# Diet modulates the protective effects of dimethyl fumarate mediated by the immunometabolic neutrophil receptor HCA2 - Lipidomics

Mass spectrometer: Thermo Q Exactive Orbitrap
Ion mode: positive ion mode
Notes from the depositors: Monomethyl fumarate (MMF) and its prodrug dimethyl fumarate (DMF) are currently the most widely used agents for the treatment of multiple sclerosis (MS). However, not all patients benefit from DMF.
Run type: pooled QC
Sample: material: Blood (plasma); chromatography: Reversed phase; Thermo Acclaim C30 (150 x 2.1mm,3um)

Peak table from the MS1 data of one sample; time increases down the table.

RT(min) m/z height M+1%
19.25 572.474 5.3e5 -
19.25 863.651 5.3e5 41
19.25 919.661 4.4e5 -
19.25 1263.647 2.8e5 -
19.25 1195.660 2.3e5 -
19.30 912.764 2.2e6 63
19.30 778.691 1.8e6 56
19.30 886.748 1.3e6 -
19.30 804.706 1.3e6 47
19.30 891.707 8.1e5 -
19.30 876.702 6.6e5 -
19.30 809.662 5.8e5 73
19.30 856.721 3.5e5 -
19.34 1776.424 5.7e6 114
19.34 915.682 5.6e6 56
19.34 1800.424 3.3e6 127
19.34 1025.755 3.1e6 60
19.34 916.793 1.6e6 -
19.34 890.781 1.5e6 63
19.34 724.715 5.4e5 -
19.34 885.693 4.9e5 82
19.34 961.722 4.1e5 -
19.39 1020.799 1.1e7 74
19.39 1826.442 9.9e6 162
19.39 597.487 9.2e6 44
19.39 877.727 7.3e6 61
19.39 1821.489 4.2e6 142
19.39 848.681 4.0e6 -
19.39 880.738 2.2e6 -
19.39 936.775 2.2e6 57
19.39 1850.440 1.9e6 148
19.39 1426.390 1.5e6 -
19.39 1774.407 1.5e6 130
19.39 1795.472 9.4e5 116
19.39 969.830 8.5e5 79
19.39 1103.672 7.9e5 -
19.39 864.763 4.4e5 -
19.39 1901.459 3.7e5 -
19.43 965.696 1.2e7 65
19.43 927.743 9.1e6 64
19.43 986.789 6.8e6 56
19.43 1871.502 6.4e6 -
19.43 647.502 5.1e6 35
19.43 1017.712 4.3e6 60
19.43 1292.402 4.0e6 -
19.43 985.793 2.9e6 -
19.43 1290.403 2.7e6 -
19.43 882.776 2.1e6 50
19.43 1153.684 1.9e6 66
19.43 956.766 1.8e6 56
19.43 1748.393 1.4e6 148
19.43 1926.471 1.1e6 118
19.43 1770.458 6.1e5 -
19.43 826.700 4.9e5 -
19.43 543.440 3.7e5 -
19.47 999.739 1.0e7 77
19.47 830.722 1.7e6 48
19.47 860.736 1.0e6 -
19.47 917.797 8.6e5 -
19.47 1015.712 7.9e5 -
19.47 982.784 5.6e5 -
19.52 1672.364 9.2e6 98
19.52 787.620 5.0e6 63
19.52 1596.332 3.2e6 119
19.52 1693.425 3.0e6 100
19.52 749.665 2.8e6 62
19.52 807.717 2.0e6 78
19.52 1722.381 1.4e6 103
19.52 852.714 1.3e6 -
19.52 881.741 1.2e6 -
19.52 783.702 8.7e5 -
19.52 595.471 6.8e5 -
19.52 872.749 5.0e5 -
19.56 1622.349 8.9e6 114
19.56 761.605 4.9e6 58
19.56 1617.396 3.0e6 -
19.56 603.533 2.8e6 28
19.56 369.350 2.6e6 39
19.56 898.766 2.1e6 -
19.56 781.702 2.0e6 -
19.56 1512.268 1.2e6 -
19.56 1486.247 8.1e5 -
19.56 1647.349 8.0e5 -
19.56 1073.896 6.2e5 59
19.60 1648.364 1.2e7 94
19.60 439.377 8.6e6 30
19.60 1541.363 6.9e6 107
19.60 577.518 5.3e6 49
19.60 1643.410 3.0e6 111
19.60 1669.424 2.2e6 105
19.60 706.613 1.3e6 -
19.60 707.614 9.9e5 -
19.60 863.751 4.4e5 -
19.65 903.743 1.2e7 62
19.65 1572.333 1.1e7 96
19.65 932.768 1.0e7 58
19.65 1700.392 1.0e7 96
19.65 1598.349 8.9e6 115
19.65 602.521 8.6e6 -
19.65 856.737 8.0e6 51
